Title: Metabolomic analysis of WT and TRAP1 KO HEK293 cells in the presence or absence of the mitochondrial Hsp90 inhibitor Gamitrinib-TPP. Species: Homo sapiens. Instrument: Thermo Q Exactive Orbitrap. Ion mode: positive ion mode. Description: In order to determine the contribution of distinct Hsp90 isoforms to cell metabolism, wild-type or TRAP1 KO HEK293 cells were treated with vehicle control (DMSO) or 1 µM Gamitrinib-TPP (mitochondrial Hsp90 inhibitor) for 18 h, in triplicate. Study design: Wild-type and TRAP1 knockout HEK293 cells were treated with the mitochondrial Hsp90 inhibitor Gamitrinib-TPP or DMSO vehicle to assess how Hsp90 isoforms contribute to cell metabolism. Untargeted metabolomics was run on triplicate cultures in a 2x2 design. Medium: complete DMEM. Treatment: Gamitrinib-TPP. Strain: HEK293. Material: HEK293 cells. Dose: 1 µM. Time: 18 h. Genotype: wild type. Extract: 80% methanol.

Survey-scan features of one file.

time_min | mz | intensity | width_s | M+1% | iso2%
14.28 | 442.147 | 6.4e4 | 16 | 19 | -
14.28 | 323.091 | 3.5e4 | 14 | - | -
14.28 | 114.095 | 3.5e4 | 7 | - | -
14.28 | 350.923 | 2.0e4 | 18 | - | -
14.33 | 420.851 | 2.8e4 | 25 | - | -
14.33 | 464.129 | 2.4e4 | 14 | - | -
14.35 | 259.092 | 5.3e4 | 14 | - | -
14.35 | 467.997 | 2.0e4 | 17 | - | -
14.37 | 343.054 | 1.5e5 | 13 | 11 | -
14.37 | 158.922 | 9.9e4 | 58 | - | -
14.37 | 590.090 | 4.9e4 | 16 | - | -
14.37 | 631.171 | 4.0e4 | 10 | 29 | -
14.37 | 299.085 | 3.6e4 | 13 | - | -
14.37 | 408.161 | 2.4e4 | 16 | - | -
14.37 | 157.080 | 1.8e4 | 68 | - | -
14.37 | 297.917 | 1.6e4 | 22 | - | -
14.39 | 447.039 | 7.1e4 | 13 | - | -
14.39 | 349.062 | 5.5e4 | 12 | - | -
14.39 | 242.907 | 2.3e4 | 29 | - | -
14.39 | 469.022 | 1.7e4 | 8 | - | -
14.39 | 124.938 | 1.6e4 | 51 | - | -
14.41 | 322.874 | 3.7e4 | 29 | - | -
14.41 | 484.832 | 3.4e4 | 29 | - | -
14.41 | 287.087 | 2.1e4 | 12 | - | -
14.41 | 506.814 | 1.9e4 | 25 | - | -
14.41 | 454.870 | 1.8e4 | 24 | - | -
14.44 | 300.892 | 1.2e5 | 31 | - | -
14.44 | 278.881 | 4.4e4 | 54 | - | -
14.44 | 236.899 | 2.0e4 | 30 | - | -
14.44 | 406.854 | 1.7e4 | 29 | - | -
14.46 | 146.165 | 3.4e4 | 39 | - | -
14.46 | 404.865 | 3.0e4 | 30 | - | -
14.46 | 440.825 | 2.9e4 | 30 | - | -
14.46 | 316.866 | 2.3e4 | 48 | - | -
14.46 | 284.889 | 2.1e4 | 26 | - | -
14.46 | 366.881 | 1.8e4 | 24 | - | -
14.46 | 259.961 | 1.6e4 | 29 | - | -
14.46 | 360.859 | 1.5e4 | 26 | - | -
14.46 | 346.982 | 1.5e4 | 20 | - | -
14.48 | 262.907 | 2.3e5 | 52 | - | -
